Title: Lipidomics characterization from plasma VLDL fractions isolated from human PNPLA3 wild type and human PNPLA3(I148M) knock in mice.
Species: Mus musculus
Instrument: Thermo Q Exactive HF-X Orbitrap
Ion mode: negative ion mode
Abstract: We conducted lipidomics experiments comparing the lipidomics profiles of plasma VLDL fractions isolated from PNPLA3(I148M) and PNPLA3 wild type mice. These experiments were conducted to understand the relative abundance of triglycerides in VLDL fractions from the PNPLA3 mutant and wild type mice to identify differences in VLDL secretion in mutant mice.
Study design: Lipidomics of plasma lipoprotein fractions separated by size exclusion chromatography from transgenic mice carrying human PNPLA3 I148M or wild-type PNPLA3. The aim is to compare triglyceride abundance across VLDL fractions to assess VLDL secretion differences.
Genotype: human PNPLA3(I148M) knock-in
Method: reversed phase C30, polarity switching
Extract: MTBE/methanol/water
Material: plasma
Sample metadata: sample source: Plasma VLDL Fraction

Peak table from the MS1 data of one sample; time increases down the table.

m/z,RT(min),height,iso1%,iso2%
304.9143,17.18,7.9e4,-,-
245.9889,17.18,7.0e4,-,-
288.9364,17.18,6.8e4,-,-
482.4665,17.18,5.7e4,-,-
568.8927,17.19,9.4e4,-,-
355.0870,17.19,9.2e4,-,-
385.9388,17.19,6.5e4,-,-
428.1010,17.19,4.9e4,-,-
212.9651,17.19,4.6e4,-,-
202.9179,17.21,1.1e5,-,-
719.5866,17.21,5.1e4,-,-
249.1162,17.22,1.1e5,-,-
550.8802,17.22,9.2e4,-,-
229.1084,17.22,4.9e4,-,-
208.0725,17.23,7.1e4,-,-
414.1245,17.23,7.1e4,-,-
248.8307,17.25,1.1e5,-,-
249.2144,17.25,7.7e4,-,-
656.8227,17.26,8.9e4,-,-
278.1110,17.28,9.0e4,-,-
582.9083,17.28,8.2e4,-,-
346.9971,17.28,7.9e4,-,-
482.9576,17.29,1.3e5,-,-
758.9425,17.29,5.7e4,-,-
455.4112,17.32,5.9e4,-,-
238.0079,17.34,9.3e4,-,-
225.8970,17.34,8.5e4,-,-
237.9308,17.34,6.7e4,-,-
413.0907,17.35,8.0e4,-,-
372.1273,17.35,6.8e4,-,-
482.4665,17.37,1.3e5,-,-
247.9835,17.37,9.5e4,-,-
770.9614,17.37,9.4e4,-,-
550.9453,17.37,5.9e4,-,-
552.9428,17.38,8.9e4,-,-
235.9192,17.38,8.8e4,-,-
652.8294,17.38,7.8e4,-,-
301.5283,17.38,6.2e4,-,-
249.1181,17.40,8.1e4,-,-
231.0486,17.40,5.7e4,-,-
550.8803,17.41,1.0e5,-,-
259.9359,17.41,8.9e4,-,-
610.8432,17.41,8.1e4,-,-
756.9451,17.42,9.7e4,-,-
468.4509,17.44,8.3e4,-,-
260.9161,17.44,6.9e4,-,-
219.0983,17.45,7.8e4,-,-
425.4004,17.45,7.7e4,-,-
536.8641,17.45,7.4e4,-,-
278.1109,17.47,9.9e4,-,-
304.9144,17.47,9.7e4,-,-
840.9462,17.47,8.7e4,-,-
230.0976,17.47,7.3e4,-,-
337.9064,17.48,7.8e4,-,-
266.9103,17.48,7.5e4,-,-
300.0815,17.48,7.3e4,-,-
624.8603,17.50,8.3e4,-,-
249.0097,17.51,1.7e5,-,-
301.1154,17.53,9.0e4,-,-
386.1296,17.53,8.3e4,-,-
371.9015,17.53,7.8e4,-,-
637.5900,17.53,4.9e4,-,-
714.6251,17.56,8.7e4,-,-
203.0205,17.56,8.2e4,-,-
248.9368,17.57,1.6e5,-,-
248.7295,17.57,1.2e5,-,-
482.9574,17.57,9.6e4,-,-
244.1067,17.57,8.5e4,-,-
731.6224,17.57,8.3e4,-,-
560.8762,17.57,7.1e4,-,-
224.8737,17.59,1.2e5,-,-
285.9091,17.60,1.1e5,-,-
640.8099,17.60,8.4e4,-,-
249.1206,17.60,8.1e4,-,-
414.1248,17.60,8.0e4,-,-
511.4736,17.62,1.4e5,-,-
656.8227,17.62,1.1e5,-,-
207.9309,17.62,9.8e4,-,-
550.8813,17.62,9.7e4,-,-
306.9194,17.63,9.8e4,-,-
231.0484,17.63,5.0e4,-,-
467.9483,17.65,8.6e4,-,-
536.8637,17.65,8.0e4,-,-
249.1169,17.66,9.6e4,-,-
427.9718,17.66,7.4e4,-,-
983.8403,17.69,1.6e5,-,-
304.9143,17.69,9.3e4,-,-
762.6022,17.69,9.3e4,-,-
218.0780,17.69,7.7e4,-,-
500.9066,17.69,6.7e4,-,-
583.5299,17.70,1.0e5,-,-
652.8288,17.72,8.1e4,-,-
262.9896,17.72,7.5e4,-,-
399.9600,17.73,8.1e4,-,-
331.1126,17.73,8.0e4,-,-
224.8716,17.75,1.6e5,-,-
259.9358,17.78,7.4e4,-,-
770.9604,17.78,6.8e4,-,-
203.0206,17.79,9.8e4,-,-
317.9654,17.81,9.0e4,-,-
554.8737,17.82,1.1e5,-,-
540.8577,17.82,8.0e4,-,-
300.9758,17.82,5.9e4,-,-
209.1542,17.84,7.3e4,-,-
245.9889,17.84,6.4e4,-,-
276.1036,17.84,6.0e4,-,-
248.8295,17.85,1.2e5,-,-
228.9053,17.85,8.2e4,-,-
208.0495,17.85,6.6e4,-,-
814.6018,17.87,1.1e5,-,-
244.1067,17.87,5.7e4,-,-
838.9481,17.88,1.4e5,-,-
414.1247,17.88,8.1e4,-,-
358.0869,17.88,8.0e4,-,-
375.1638,17.88,7.3e4,-,-
306.9193,17.89,8.7e4,-,-
285.9094,17.89,7.8e4,-,-
372.1271,17.89,7.3e4,-,-
301.5255,17.89,5.9e4,-,-
255.1095,17.89,5.3e4,-,-
654.8258,17.91,1.2e5,-,-
325.9555,17.91,6.3e4,-,-
439.8890,17.91,5.9e4,-,-
496.4828,17.92,7.6e4,-,-
425.4000,17.94,7.2e4,-,-
225.8969,17.94,7.2e4,-,-
640.8095,17.94,6.0e4,-,-
264.9344,17.95,8.2e4,-,-
484.9548,17.95,7.4e4,-,-
288.9362,17.95,6.9e4,-,-
331.1128,17.95,6.8e4,-,-
719.5869,17.95,5.9e4,-,-
560.8761,17.97,1.0e5,-,-
709.6469,17.97,9.6e4,-,-
262.9895,17.97,7.9e4,-,-
690.9556,17.97,6.8e4,-,-
550.9443,17.98,7.0e4,-,-
1029.8693,17.98,6.1e4,-,-
250.1597,18.00,8.8e4,-,-
213.0990,18.00,5.7e4,-,-
472.9360,18.00,5.2e4,-,-
259.9359,18.01,7.3e4,-,-
582.9092,18.01,6.0e4,-,-
524.5130,18.01,5.3e4,-,-
565.5567,18.03,5.5e4,-,-
232.9318,18.04,1.0e5,-,-
427.9715,18.04,8.4e4,-,-
457.1671,18.04,6.3e4,-,-
212.9879,18.04,5.1e4,-,-
399.9601,18.06,1.0e5,-,-
248.8275,18.06,9.4e4,-,-
304.1266,18.06,7.7e4,-,-
294.1793,18.06,6.2e4,-,-
278.1109,18.07,1.0e5,-,-
362.8760,18.07,8.9e4,-,-
602.8538,18.07,8.8e4,-,-
758.9417,18.07,7.7e4,-,-
582.8814,18.07,7.6e4,-,-
455.4111,18.07,7.1e4,-,-
313.0467,18.07,6.5e4,-,-
304.9144,18.07,6.3e4,-,-
701.5849,18.08,1.1e5,-,-
713.6215,18.08,9.1e4,-,-
218.0781,18.08,8.4e4,-,-
231.0483,18.10,7.8e4,-,-
624.8602,18.12,9.5e4,-,-
247.7952,18.12,8.9e4,-,-
536.8640,18.12,8.5e4,-,-
238.0078,18.13,1.1e5,-,-
203.0205,18.13,9.1e4,-,-
920.9523,18.13,6.3e4,-,-
285.9091,18.15,9.5e4,-,-
731.6224,18.15,9.3e4,-,-
249.2141,18.15,8.9e4,-,-
292.0907,18.15,6.0e4,-,-
551.5415,18.16,7.5e4,-,-
616.8698,18.16,6.5e4,-,-
413.0907,18.17,9.3e4,-,-
224.8730,18.19,1.6e5,-,-
642.8073,18.19,6.9e4,-,-
414.1248,18.20,8.4e4,-,-
386.1299,18.20,7.2e4,-,-
793.6296,18.20,6.1e4,-,-
219.0984,18.22,7.9e4,-,-
315.0820,18.23,8.7e4,-,-
582.8812,18.23,7.8e4,-,-
610.8423,18.23,7.7e4,-,-
762.6026,18.25,9.6e4,-,-
535.9357,18.25,9.0e4,-,-
233.9308,18.26,2.0e5,-,-
385.9392,18.26,9.5e4,-,-
482.9578,18.28,9.1e4,-,-
467.9481,18.28,9.1e4,-,-
317.9656,18.28,9.0e4,-,-
241.0947,18.28,7.1e4,-,-
232.9318,18.28,7.0e4,-,-
266.9104,18.29,9.7e4,-,-
253.0892,18.29,7.2e4,-,-
304.9147,18.29,7.1e4,-,-
346.9976,18.29,5.5e4,-,-
384.0838,18.29,4.7e4,-,-
230.0974,18.31,1.0e5,-,-
840.9458,18.31,1.0e5,-,-
399.9601,18.31,9.8e4,-,-
212.9877,18.31,5.9e4,-,-
285.9674,18.31,5.6e4,-,-
920.9522,18.34,6.3e4,-,-
344.0908,18.34,5.6e4,-,-
498.7850,18.35,1.2e5,-,-
356.9012,18.35,1.2e5,-,-
496.4820,18.35,8.5e4,-,-
550.9446,18.35,8.4e4,-,-
236.1057,18.35,7.9e4,-,-
229.1080,18.35,6.9e4,-,-
455.4118,18.37,5.7e4,-,-
618.8679,18.38,1.6e5,-,-
273.1205,18.38,1.0e5,-,-
536.8641,18.38,8.3e4,-,-
550.8802,18.40,1.3e5,-,-
690.9556,18.40,9.4e4,-,-
540.8582,18.40,7.6e4,-,-
247.9832,18.40,7.0e4,-,-
294.1793,18.40,7.0e4,-,-
472.9367,18.40,6.7e4,-,-
259.9357,18.40,6.2e4,-,-
371.1686,18.40,5.3e4,-,-
294.9535,18.41,1.5e5,-,-
253.0890,18.41,6.7e4,-,-
238.0077,18.41,4.9e4,-,-
236.9298,18.43,1.4e5,-,-
218.0780,18.43,1.2e5,-,-
315.0820,18.43,8.6e4,-,-
719.5873,18.43,7.7e4,-,-
584.5328,18.44,6.5e4,-,-
235.9192,18.46,8.3e4,-,-
743.5951,18.46,6.9e4,-,-
212.9107,18.47,1.8e5,-,-
228.9053,18.47,8.3e4,-,-
508.8935,18.47,4.8e4,-,-
1079.8584,18.48,1.6e5,78,-
991.9034,18.48,1.2e5,-,-
208.0724,18.48,8.2e4,-,-
582.9088,18.48,7.9e4,-,-
1001.8452,18.48,7.9e4,-,-
385.9392,18.48,6.2e4,-,-
238.9318,18.50,1.0e5,-,-
611.5616,18.50,8.7e4,-,-
1029.8692,18.50,8.2e4,-,-
568.8929,18.50,8.0e4,-,-
250.9644,18.50,7.2e4,-,-
209.9266,18.50,5.8e4,-,-
374.9071,18.51,7.1e4,-,-
314.1089,18.51,6.6e4,-,-
362.9415,18.54,9.7e4,-,-
536.8640,18.54,8.9e4,-,-
542.8542,18.54,5.0e4,-,-
495.4789,18.56,1.7e5,-,-
331.1129,18.56,7.2e4,-,-
484.9548,18.57,8.0e4,-,-
456.8977,18.57,6.9e4,-,-
550.9448,18.59,8.8e4,-,-
262.9895,18.60,7.4e4,-,-
482.4667,18.60,6.2e4,-,-
334.0269,18.60,4.7e4,-,-
656.8861,18.62,7.9e4,-,-
262.1238,18.62,7.0e4,-,-
793.6296,18.62,6.8e4,-,-
513.4521,18.62,6.2e4,-,-
772.9586,18.63,1.1e5,-,-
248.8288,18.63,9.9e4,-,-
235.9193,18.63,8.7e4,-,-
758.9426,18.63,7.2e4,-,-
257.1255,18.63,6.6e4,-,-
500.4392,18.63,6.4e4,-,-
540.9240,18.63,5.3e4,-,-
731.6228,18.65,1.0e5,-,-
385.9393,18.65,7.3e4,-,-
348.8697,18.66,1.8e5,-,-
224.8742,18.66,1.3e5,-,-
315.0820,18.66,8.7e4,-,-
455.4107,18.66,7.6e4,-,-
386.1297,18.66,6.6e4,-,-
301.5272,18.66,5.8e4,-,-
247.0941,18.66,5.7e4,-,-
510.4976,18.68,9.5e4,-,-
337.9061,18.68,7.3e4,-,-
498.7849,18.69,2.0e5,-,-
225.8969,18.69,9.5e4,-,-
313.0465,18.69,7.2e4,-,-
344.0908,18.70,6.8e4,-,-
539.5049,18.72,1.2e5,-,-
457.1677,18.72,8.5e4,-,-
247.7947,18.72,8.0e4,-,-
367.9070,18.72,7.0e4,-,-
253.0892,18.73,8.4e4,-,-
374.9070,18.73,8.2e4,-,-
227.9673,18.73,5.5e4,-,-
278.1110,18.75,9.6e4,-,-
239.9028,18.75,7.5e4,-,-
294.1792,18.75,7.0e4,-,-
232.9318,18.76,8.9e4,-,-
582.9089,18.76,7.2e4,-,-
230.0414,18.78,8.1e4,-,-
266.9103,18.78,7.8e4,-,-
208.0725,18.78,7.2e4,-,-
273.1205,18.78,6.3e4,-,-
247.9831,18.78,5.8e4,-,-
624.8588,18.79,6.5e4,-,-
396.8917,18.79,6.4e4,-,-
372.1269,18.81,8.3e4,-,-
386.1300,18.81,7.4e4,-,-
634.8822,18.81,5.9e4,-,-
248.7294,18.82,1.2e5,-,-
301.5246,18.82,6.9e4,-,-
399.9601,18.82,6.8e4,-,-
610.8431,18.82,6.5e4,-,-
414.1247,18.84,8.6e4,-,-
304.9143,18.84,8.0e4,-,-
427.1563,18.84,7.0e4,-,-
538.9264,18.85,1.0e5,-,-
244.1066,18.85,7.5e4,-,-
552.9423,18.85,6.0e4,-,-
772.9590,18.87,7.1e4,-,-
709.6474,18.88,1.0e5,-,-
264.9344,18.88,9.7e4,-,-
690.9554,18.88,8.9e4,-,-
496.4825,18.89,7.6e4,-,-
701.5851,18.92,1.1e5,-,-
556.5013,18.92,9.2e4,-,-
203.0206,18.92,7.6e4,-,-
365.1351,18.92,6.7e4,-,-
239.9029,18.92,6.2e4,-,-
250.1596,18.94,7.2e4,-,-
411.3853,18.94,5.7e4,-,-
565.5570,18.95,9.1e4,-,-
652.8287,18.95,8.2e4,-,-
247.7951,18.95,7.2e4,-,-
425.4005,18.95,7.0e4,-,-
541.4830,18.95,6.8e4,-,-
301.5291,18.95,5.3e4,-,-
483.4426,18.97,1.1e5,-,-
369.1031,18.97,1.0e5,-,-
385.9391,18.97,8.8e4,-,-
262.9896,18.98,8.1e4,-,-
236.1057,18.98,6.9e4,-,-
255.1095,18.98,5.3e4,-,-
224.8708,19.00,1.5e5,-,-
762.6028,19.00,1.2e5,-,-
798.6074,19.00,8.6e4,-,-
731.6228,19.00,7.7e4,-,-
656.8858,19.01,8.4e4,-,-
439.8887,19.01,7.7e4,-,-
253.0890,19.01,6.9e4,-,-
624.8612,19.03,6.0e4,-,-
204.9699,19.03,5.4e4,-,-
325.1844,19.04,1.1e5,-,-
300.0816,19.04,1.0e5,-,-
344.0910,19.04,6.8e4,-,-
466.9448,19.04,6.5e4,-,-
212.9877,19.04,4.7e4,-,-
357.1529,19.06,1.2e5,-,-
550.8800,19.06,1.1e5,-,-
482.9575,19.06,7.8e4,-,-
273.1205,19.07,8.8e4,-,-
357.1160,19.07,8.0e4,-,-
455.4115,19.07,6.7e4,-,-
554.8736,19.09,8.7e4,-,-
235.9192,19.09,7.7e4,-,-
510.8826,19.09,7.3e4,-,-
514.8937,19.10,1.3e5,-,-
219.0984,19.10,1.1e5,-,-
317.9656,19.10,8.5e4,-,-
467.9480,19.10,8.5e4,-,-
247.9835,19.10,7.5e4,-,-
582.8817,19.10,7.3e4,-,-
315.1426,19.10,6.3e4,-,-
208.0726,19.10,6.1e4,-,-
287.0695,19.12,1.0e5,-,-
743.5958,19.12,8.2e4,-,-
367.9071,19.12,7.7e4,-,-
262.9896,19.12,7.2e4,-,-
400.1086,19.12,6.8e4,-,-
610.8429,19.14,7.2e4,-,-
213.0990,19.14,6.8e4,-,-
485.4199,19.16,7.5e4,-,-
411.3849,19.16,7.3e4,-,-
500.4390,19.16,6.8e4,-,-
228.9638,19.16,5.9e4,-,-
371.1686,19.16,5.4e4,-,-
209.9266,19.17,1.0e5,-,-
510.4978,19.17,7.0e4,-,-
348.8698,19.19,1.1e5,-,-
250.1600,19.19,8.4e4,-,-
758.9435,19.19,6.2e4,-,-
455.1515,19.20,1.3e5,-,-
232.9318,19.20,1.1e5,-,-
362.8761,19.20,1.1e5,-,-
484.9549,19.20,8.5e4,-,-
457.1668,19.20,6.3e4,-,-
204.9701,19.20,5.5e4,-,-
